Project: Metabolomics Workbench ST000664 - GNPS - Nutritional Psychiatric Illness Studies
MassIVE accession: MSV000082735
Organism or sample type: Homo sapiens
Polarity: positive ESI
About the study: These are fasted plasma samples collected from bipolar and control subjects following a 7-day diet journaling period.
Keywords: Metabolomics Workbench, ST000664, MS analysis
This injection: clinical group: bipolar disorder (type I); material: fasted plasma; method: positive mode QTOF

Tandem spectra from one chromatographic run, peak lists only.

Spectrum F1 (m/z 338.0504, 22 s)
mz=71.0344 int=24
mz=73.0321 int=5
mz=88.0587 int=19
mz=90.0565 int=6
mz=177.0336 int=100
mz=179.0293 int=89
mz=230.0435 int=6
mz=285.0322 int=16
mz=303.1451 int=5

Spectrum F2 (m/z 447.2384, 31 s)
mz=59.0629 int=28
mz=60.0643 int=5
mz=195.0349 int=3
mz=253.0957 int=3
mz=429.3315 int=2
mz=447.2384 int=100

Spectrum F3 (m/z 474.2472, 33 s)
mz=59.0632 int=2
mz=88.0775 int=27
mz=105.0705 int=3
mz=121.0633 int=1
mz=219.1713 int=1
mz=267.1201 int=2
mz=331.1469 int=1
mz=387.1793 int=7
mz=403.3135 int=1
mz=414.2068 int=26
mz=432.2191 int=2
mz=457.3386 int=2
mz=474.2488 int=100

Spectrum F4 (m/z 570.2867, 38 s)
mz=116.9681 int=11
mz=195.0359 int=100
mz=570.2880 int=92

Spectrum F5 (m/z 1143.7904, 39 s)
mz=376.2586 int=57
mz=393.2853 int=100
mz=751.5096 int=30
mz=768.5356 int=80
mz=1143.7821 int=19

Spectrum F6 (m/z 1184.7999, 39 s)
mz=434.3122 int=100
mz=809.5566 int=41
mz=1184.8124 int=14

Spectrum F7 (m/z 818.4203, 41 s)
mz=119.0855 int=12
mz=135.0836 int=5
mz=267.1292 int=5
mz=281.1332 int=7
mz=376.2586 int=6
mz=387.1795 int=23
mz=404.2076 int=18
mz=415.2080 int=100
mz=432.2380 int=49
mz=801.3771 int=4

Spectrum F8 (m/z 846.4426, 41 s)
mz=119.0856 int=11
mz=281.1371 int=6
mz=415.2109 int=100
mz=432.2366 int=48
mz=846.4402 int=22

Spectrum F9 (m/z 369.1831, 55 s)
mz=83.0505 int=19
mz=175.0136 int=10
mz=257.0602 int=11
mz=313.1187 int=100
mz=369.1860 int=69

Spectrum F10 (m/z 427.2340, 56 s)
mz=59.0627 int=42
mz=320.9217 int=2
mz=363.3228 int=6
mz=391.3137 int=8
mz=409.3336 int=4
mz=410.2407 int=2
mz=410.2827 int=2
mz=410.3300 int=6
mz=427.2360 int=100

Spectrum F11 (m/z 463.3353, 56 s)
mz=59.0630 int=93
mz=195.0300 int=4
mz=297.0721 int=4
mz=376.2502 int=6
mz=376.2600 int=5
mz=380.9655 int=4
mz=409.3076 int=5
mz=427.3417 int=7
mz=430.0901 int=5
mz=445.3201 int=8
mz=445.3355 int=10
mz=463.3328 int=100

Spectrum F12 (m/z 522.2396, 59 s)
mz=260.9928 int=6
mz=337.0238 int=12
mz=393.0875 int=35
mz=449.1471 int=100
mz=505.2156 int=9
mz=522.2357 int=12

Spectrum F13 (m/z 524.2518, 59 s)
mz=331.1289 int=17
mz=377.0869 int=9
mz=387.2018 int=9
mz=395.0989 int=26
mz=433.1550 int=10
mz=451.1641 int=100
mz=507.2195 int=11

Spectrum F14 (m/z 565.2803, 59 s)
mz=59.0622 int=5
mz=195.0343 int=3
mz=195.0434 int=1
mz=329.0018 int=3
mz=371.0563 int=11
mz=505.1190 int=3
mz=505.3280 int=5
mz=509.2122 int=10
mz=509.2325 int=4
mz=565.2805 int=100

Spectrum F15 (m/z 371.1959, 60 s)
mz=59.0620 int=39
mz=116.9671 int=19
mz=116.9791 int=3
mz=123.0799 int=3
mz=159.0192 int=3
mz=175.0141 int=31
mz=195.0350 int=34
mz=231.0760 int=7
mz=232.9838 int=7
mz=259.0779 int=10
mz=266.9998 int=4
mz=268.2654 int=27
mz=268.9428 int=4
mz=293.0137 int=10
mz=293.1732 int=4
mz=311.0162 int=8
mz=311.2113 int=5
mz=315.1348 int=76
mz=329.0046 int=7
mz=371.1966 int=100

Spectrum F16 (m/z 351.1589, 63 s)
mz=193.0638 int=51
mz=203.0853 int=15
mz=221.0615 int=5
mz=231.0774 int=20
mz=232.9858 int=4
mz=233.0629 int=18
mz=259.0793 int=18
mz=277.0869 int=100
mz=295.0985 int=5
mz=351.1541 int=18

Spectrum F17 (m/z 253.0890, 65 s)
mz=59.0629 int=31
mz=116.9681 int=51
mz=134.9764 int=4
mz=195.0357 int=100
mz=253.0899 int=7

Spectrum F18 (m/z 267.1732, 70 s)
mz=98.9849 int=100
mz=155.0490 int=20
mz=211.1066 int=25
mz=267.1742 int=39

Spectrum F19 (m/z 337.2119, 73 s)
mz=59.0628 int=100
mz=201.0425 int=4
mz=279.0916 int=26

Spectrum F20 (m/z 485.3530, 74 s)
mz=59.0633 int=5
mz=89.0666 int=6
mz=195.0471 int=9
mz=280.2245 int=8
mz=309.1859 int=8
mz=365.1513 int=17
mz=384.2332 int=18
mz=390.3461 int=27
mz=392.7574 int=39
mz=404.3672 int=36
mz=414.3389 int=9
mz=414.3590 int=44
mz=422.3696 int=14
mz=432.3534 int=100
mz=450.3647 int=52
mz=468.3642 int=24
mz=468.3820 int=60
mz=485.3554 int=31

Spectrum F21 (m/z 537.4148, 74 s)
mz=59.0617 int=8
mz=129.0538 int=5
mz=163.1518 int=10
mz=184.0743 int=14
mz=223.1743 int=12
mz=280.2351 int=10
mz=389.3459 int=20
mz=406.2934 int=31
mz=417.1656 int=13
mz=450.1596 int=35
mz=466.3621 int=4
mz=483.3831 int=9
mz=501.3909 int=94
mz=502.3845 int=14
mz=502.4113 int=18
mz=519.3865 int=28
mz=519.4153 int=33
mz=520.2275 int=28
mz=520.4121 int=36
mz=537.4227 int=100

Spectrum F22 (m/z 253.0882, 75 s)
mz=59.0630 int=36
mz=116.9685 int=70
mz=134.9784 int=5
mz=195.0360 int=100
mz=253.0894 int=9

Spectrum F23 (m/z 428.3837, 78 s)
mz=59.0624 int=100
mz=393.2886 int=76
mz=393.3444 int=21
mz=411.3212 int=28

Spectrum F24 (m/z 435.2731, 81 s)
mz=59.0634 int=9
mz=193.0131 int=66
mz=196.0506 int=4
mz=305.1402 int=100
mz=314.9882 int=8
mz=323.1597 int=25
mz=374.9916 int=5
mz=435.2776 int=10

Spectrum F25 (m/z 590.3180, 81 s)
mz=104.1066 int=6
mz=133.0834 int=3
mz=177.1112 int=3
mz=247.2050 int=2
mz=291.2290 int=5
mz=335.2556 int=3
mz=407.2439 int=4
mz=427.3112 int=2
mz=487.1853 int=2
mz=531.2505 int=53
mz=573.4005 int=28
mz=573.4289 int=6
mz=590.3184 int=100

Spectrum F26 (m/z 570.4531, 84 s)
mz=86.0951 int=6
mz=104.1071 int=11
mz=125.0009 int=4
mz=177.1182 int=5
mz=184.0742 int=100
mz=185.0770 int=12
mz=371.2314 int=26
mz=552.3450 int=29
mz=553.4250 int=5
mz=570.4551 int=56

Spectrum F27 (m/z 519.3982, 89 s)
mz=146.9820 int=33
mz=147.9815 int=4
mz=184.0754 int=8
mz=232.9879 int=4
mz=313.2769 int=14
mz=314.2787 int=45
mz=403.3562 int=21
mz=405.2986 int=7
mz=459.2433 int=8
mz=459.2656 int=8
mz=460.2488 int=100
mz=461.1979 int=19
mz=465.3723 int=19
mz=483.2498 int=10
mz=483.3833 int=13
mz=496.3402 int=11
mz=501.3940 int=47
mz=502.3180 int=10
mz=519.3906 int=32

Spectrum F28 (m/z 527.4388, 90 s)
mz=59.0638 int=26
mz=89.0631 int=1
mz=104.1066 int=2
mz=133.0863 int=3
mz=134.0874 int=2
mz=161.0167 int=1
mz=219.1744 int=2
mz=239.0005 int=2
mz=328.2115 int=3
mz=365.1422 int=2
mz=386.2807 int=3
mz=425.1365 int=1
mz=426.1433 int=4
mz=467.1383 int=2
mz=467.2008 int=1
mz=467.2786 int=3
mz=468.2646 int=1
mz=468.2897 int=2
mz=502.3355 int=2
mz=509.2924 int=5
mz=510.4091 int=4
mz=527.4409 int=100

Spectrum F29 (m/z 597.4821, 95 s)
mz=59.0622 int=15
mz=60.0848 int=1
mz=104.1096 int=7
mz=184.0756 int=3
mz=219.1703 int=1
mz=403.2012 int=2
mz=419.1915 int=1
mz=431.1797 int=4
mz=449.1702 int=2
mz=479.2399 int=2
mz=479.2878 int=1
mz=498.3714 int=1
mz=524.1141 int=1
mz=534.2781 int=3
mz=535.2673 int=4
mz=535.2878 int=7
mz=535.3088 int=2
mz=553.3216 int=1
mz=579.4568 int=3
mz=580.1523 int=3
mz=595.3555 int=1
mz=597.4799 int=100

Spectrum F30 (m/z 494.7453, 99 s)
mz=184.0696 int=5
mz=229.0054 int=13
mz=300.2836 int=32
mz=413.3838 int=7
mz=435.1645 int=100
mz=458.3538 int=22

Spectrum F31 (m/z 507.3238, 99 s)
mz=104.1051 int=6
mz=184.0702 int=11
mz=195.0353 int=4
mz=313.2820 int=3
mz=427.3365 int=2
mz=459.2465 int=25
mz=478.3206 int=9
mz=478.3502 int=10
mz=496.3174 int=4
mz=496.3388 int=51
mz=507.3258 int=100

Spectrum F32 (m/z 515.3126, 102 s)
mz=86.0992 int=1
mz=104.1076 int=9
mz=162.9470 int=2
mz=181.0256 int=1
mz=184.0757 int=1
mz=240.0968 int=1
mz=242.9139 int=1
mz=260.9172 int=1
mz=295.1880 int=1
mz=313.2740 int=3
mz=316.9503 int=1
mz=419.1858 int=2
mz=419.2542 int=2
mz=431.1841 int=3
mz=444.3854 int=1
mz=449.1925 int=1
mz=475.2066 int=3
mz=478.2593 int=3
mz=478.3284 int=16
mz=485.7750 int=6
mz=513.6514 int=1
mz=515.3129 int=100

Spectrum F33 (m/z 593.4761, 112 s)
mz=195.0353 int=12
mz=277.2162 int=15
mz=278.2176 int=11
mz=279.2299 int=37
mz=280.2365 int=34
mz=305.2468 int=8
mz=391.3662 int=8
mz=399.2375 int=8
mz=399.3056 int=8
mz=403.3568 int=13
mz=461.3691 int=17
mz=462.3760 int=7
mz=463.3459 int=7
mz=533.3326 int=15
mz=533.3665 int=7
mz=535.3621 int=19
mz=557.4492 int=48
mz=558.4577 int=100
mz=575.4669 int=86
mz=575.5017 int=7
mz=576.4619 int=13
mz=593.4741 int=83

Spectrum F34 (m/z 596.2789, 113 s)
mz=223.0539 int=4
mz=271.2098 int=4
mz=279.1182 int=11
mz=391.0026 int=4
mz=402.1995 int=9
mz=523.1209 int=5
mz=534.2790 int=6
mz=536.2809 int=5
mz=549.1572 int=12
mz=578.4900 int=10
mz=579.1655 int=100
mz=596.2722 int=19

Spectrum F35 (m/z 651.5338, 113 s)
mz=59.0629 int=11
mz=195.0383 int=1
mz=457.2994 int=1
mz=457.3247 int=1
mz=485.2604 int=1
mz=544.3336 int=2
mz=554.4411 int=1
mz=593.3618 int=1
mz=593.5096 int=1
mz=615.4353 int=1
mz=651.5294 int=100

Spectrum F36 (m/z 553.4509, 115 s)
mz=59.0625 int=33
mz=69.0717 int=2
mz=83.0881 int=2
mz=217.0168 int=13
mz=239.1435 int=13
mz=497.0738 int=19
mz=497.1091 int=5
mz=500.3966 int=14
mz=536.4000 int=20
mz=553.4523 int=100

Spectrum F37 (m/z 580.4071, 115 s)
mz=184.0739 int=12
mz=504.3431 int=6
mz=522.3546 int=100
mz=580.4063 int=13

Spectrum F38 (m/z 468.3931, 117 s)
mz=59.0632 int=2
mz=89.0641 int=11
mz=133.0835 int=9
mz=161.1277 int=3
mz=177.1105 int=4
mz=265.1678 int=5
mz=274.2722 int=3
mz=283.1746 int=32
mz=301.2859 int=3
mz=319.2050 int=5
mz=327.2938 int=4
mz=391.3584 int=6
mz=397.3322 int=5
mz=405.3607 int=26
mz=408.2499 int=6
mz=415.3528 int=15
mz=415.3712 int=8
mz=433.3628 int=22
mz=433.3893 int=3
mz=451.3377 int=5
mz=451.3670 int=28
mz=468.3890 int=100

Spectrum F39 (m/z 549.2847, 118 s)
mz=59.0636 int=20
mz=184.0735 int=5
mz=185.0787 int=1
mz=195.0384 int=3
mz=229.0022 int=1
mz=435.1731 int=6
mz=493.2107 int=1
mz=531.3487 int=1
mz=549.2842 int=100

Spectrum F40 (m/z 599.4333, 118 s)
mz=59.0636 int=4
mz=319.1947 int=100
mz=337.2037 int=12
mz=599.4338 int=74

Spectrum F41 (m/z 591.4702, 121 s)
mz=59.0636 int=10
mz=229.0028 int=8
mz=435.1691 int=17
mz=436.1731 int=28
mz=492.2376 int=7
mz=533.3495 int=100
mz=555.4348 int=6
mz=556.4473 int=9
mz=573.4489 int=16
mz=574.4537 int=10

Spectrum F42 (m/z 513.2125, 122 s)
mz=184.0733 int=10
mz=185.0769 int=8
mz=186.0797 int=6
mz=232.9828 int=8
mz=319.1941 int=5
mz=457.1506 int=100
mz=495.3458 int=7
mz=513.2152 int=75

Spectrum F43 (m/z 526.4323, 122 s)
mz=71.0904 int=2
mz=89.0622 int=5
mz=133.0872 int=9
mz=177.1116 int=6
mz=327.2023 int=36
mz=509.4027 int=45
mz=524.7458 int=2
mz=526.4290 int=100

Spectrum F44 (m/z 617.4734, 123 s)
mz=104.1087 int=2
mz=327.2849 int=1
mz=473.2654 int=17
mz=532.3359 int=34
mz=557.3441 int=3
mz=599.4614 int=4
mz=617.4722 int=100

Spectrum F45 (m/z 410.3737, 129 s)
mz=59.0632 int=53
mz=149.0239 int=12
mz=393.2291 int=4
mz=410.3752 int=100

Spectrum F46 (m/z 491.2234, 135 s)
mz=116.9685 int=4
mz=117.0126 int=4
mz=147.0211 int=14
mz=148.0242 int=8
mz=165.0302 int=10
mz=183.0436 int=8
mz=195.0373 int=10
mz=211.1226 int=5
mz=235.0812 int=9
mz=239.1653 int=6
mz=317.1101 int=6
mz=321.0336 int=20
mz=322.0318 int=45
mz=323.0357 int=27
mz=377.0880 int=16
mz=378.0886 int=35
mz=379.0968 int=95
mz=433.1877 int=4
mz=433.2758 int=4
mz=434.1555 int=31
mz=435.1589 int=85
mz=491.2223 int=100

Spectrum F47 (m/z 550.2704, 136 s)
mz=119.0865 int=7
mz=232.9832 int=21
mz=233.9891 int=4
mz=250.9951 int=10
mz=377.0839 int=5
mz=377.0956 int=4
mz=378.0875 int=7
mz=433.1575 int=21
mz=434.1573 int=11
mz=489.2284 int=8
mz=490.2211 int=100
mz=490.3247 int=7
mz=492.2304 int=4
mz=508.2349 int=10
mz=533.2786 int=24
mz=533.4062 int=5

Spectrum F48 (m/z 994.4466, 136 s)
mz=377.0933 int=19
mz=433.1544 int=45
mz=489.2181 int=100
mz=506.2455 int=35
mz=865.3001 int=14
mz=921.3599 int=5
mz=977.4327 int=4
mz=994.4548 int=37

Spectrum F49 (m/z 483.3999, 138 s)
mz=59.0630 int=14
mz=133.0855 int=24
mz=178.1183 int=11
mz=196.1232 int=8
mz=224.0603 int=11
mz=225.0551 int=7
mz=283.1766 int=44
mz=284.0459 int=19
mz=284.1757 int=62
mz=300.0827 int=19
mz=303.1828 int=8
mz=341.3107 int=20
mz=342.3138 int=59
mz=358.0611 int=9
mz=363.1990 int=18
mz=364.2138 int=9
mz=374.0996 int=9
mz=423.1906 int=11
mz=442.2938 int=8
mz=464.9007 int=10
mz=466.1385 int=10
mz=466.3789 int=100

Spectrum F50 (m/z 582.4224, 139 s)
mz=184.0743 int=38
mz=524.3713 int=100
mz=582.4250 int=10

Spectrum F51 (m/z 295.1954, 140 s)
mz=56.9670 int=1
mz=71.9554 int=1
mz=111.0154 int=1
mz=116.9678 int=6
mz=117.9714 int=1
mz=133.0999 int=1
mz=195.0371 int=12
mz=195.0630 int=1
mz=196.0449 int=1
mz=209.0822 int=1
mz=225.1258 int=1
mz=237.0825 int=9
mz=295.1943 int=100

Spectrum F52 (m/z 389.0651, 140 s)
mz=116.9685 int=27
mz=195.0357 int=100
mz=371.0527 int=18
mz=389.0630 int=6

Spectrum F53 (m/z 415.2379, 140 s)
mz=295.1950 int=100
mz=313.2058 int=21
mz=355.2165 int=23
mz=373.2327 int=5

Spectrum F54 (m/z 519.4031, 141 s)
mz=147.1320 int=3
mz=195.0443 int=2
mz=237.1504 int=2
mz=239.1616 int=9
mz=280.2363 int=2
mz=295.1956 int=12
mz=296.2033 int=1
mz=301.1963 int=4
mz=355.2208 int=1
mz=377.2691 int=4
mz=378.0905 int=3
mz=389.3215 int=4
mz=405.3124 int=5
mz=434.1390 int=6
mz=459.1891 int=16
mz=459.2234 int=20
mz=460.2642 int=13
mz=484.3577 int=3
mz=501.3787 int=5
mz=501.4024 int=14
mz=502.2201 int=12
mz=519.4034 int=100

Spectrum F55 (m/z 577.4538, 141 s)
mz=81.0718 int=7
mz=121.1011 int=4
mz=133.1024 int=6
mz=139.1148 int=8
mz=167.1045 int=4
mz=185.1194 int=13
mz=195.0320 int=8
mz=239.0022 int=4
mz=245.2282 int=4
mz=263.2407 int=4
mz=279.2303 int=8
mz=313.2131 int=5
mz=357.3468 int=13
mz=371.3316 int=6
mz=375.3635 int=22
mz=391.3583 int=18
mz=435.3408 int=17
mz=463.3890 int=6
mz=517.2245 int=17
mz=523.4474 int=4
mz=541.4749 int=11
mz=559.4748 int=100

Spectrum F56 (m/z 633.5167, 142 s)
mz=59.0625 int=5
mz=377.1971 int=12
mz=573.4168 int=100
mz=591.4216 int=12
mz=616.5200 int=4
mz=633.5178 int=24

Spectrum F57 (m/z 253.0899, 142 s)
mz=59.0632 int=36
mz=116.9685 int=71
mz=134.9791 int=5
mz=195.0367 int=100
mz=253.0907 int=6

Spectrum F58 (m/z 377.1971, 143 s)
mz=98.9777 int=3
mz=195.0369 int=8
mz=256.9671 int=84
mz=274.9737 int=13
mz=295.1948 int=20
mz=313.2156 int=6
mz=317.2079 int=5
mz=321.0338 int=4
mz=336.2240 int=8
mz=377.1941 int=100

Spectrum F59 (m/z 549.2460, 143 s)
mz=232.9828 int=29
mz=250.9957 int=9
mz=293.0077 int=14
mz=489.2240 int=100
mz=490.2432 int=8
mz=490.2876 int=6
mz=507.2313 int=25

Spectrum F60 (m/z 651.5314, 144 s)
mz=59.0627 int=12
mz=125.0007 int=1
mz=184.0714 int=18
mz=185.0682 int=1
mz=185.0799 int=4
mz=232.9840 int=3
mz=291.0275 int=2
mz=395.0869 int=2
mz=457.3186 int=3
mz=489.2187 int=8
mz=489.2271 int=1
mz=547.2487 int=5
mz=547.2814 int=6
mz=591.1838 int=2
mz=593.4733 int=10
mz=607.3920 int=6
mz=607.4337 int=2
mz=617.4614 int=1
mz=625.4127 int=2
mz=651.5276 int=100

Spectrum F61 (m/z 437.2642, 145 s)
mz=59.0635 int=51
mz=123.0784 int=7
mz=195.0285 int=10
mz=256.9648 int=38
mz=274.9657 int=2
mz=295.1887 int=31
mz=295.2068 int=5
mz=313.2001 int=25
mz=355.2159 int=26
mz=377.1921 int=45
mz=377.2098 int=21
mz=377.2448 int=3
mz=437.2646 int=100

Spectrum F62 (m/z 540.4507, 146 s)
mz=89.0599 int=10
mz=133.0859 int=14
mz=177.1163 int=7
mz=195.0377 int=10
mz=327.2000 int=49
mz=345.3069 int=4
mz=347.2981 int=5
mz=373.3119 int=4
mz=403.3519 int=8
mz=436.2329 int=5
mz=445.3942 int=5
mz=459.4133 int=6
mz=469.4057 int=21
mz=487.4083 int=32
mz=505.4223 int=100
mz=522.3347 int=11
mz=523.4299 int=75

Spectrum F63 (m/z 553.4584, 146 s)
mz=59.0625 int=31
mz=149.1317 int=3
mz=184.0705 int=4
mz=279.2274 int=4
mz=553.4583 int=100
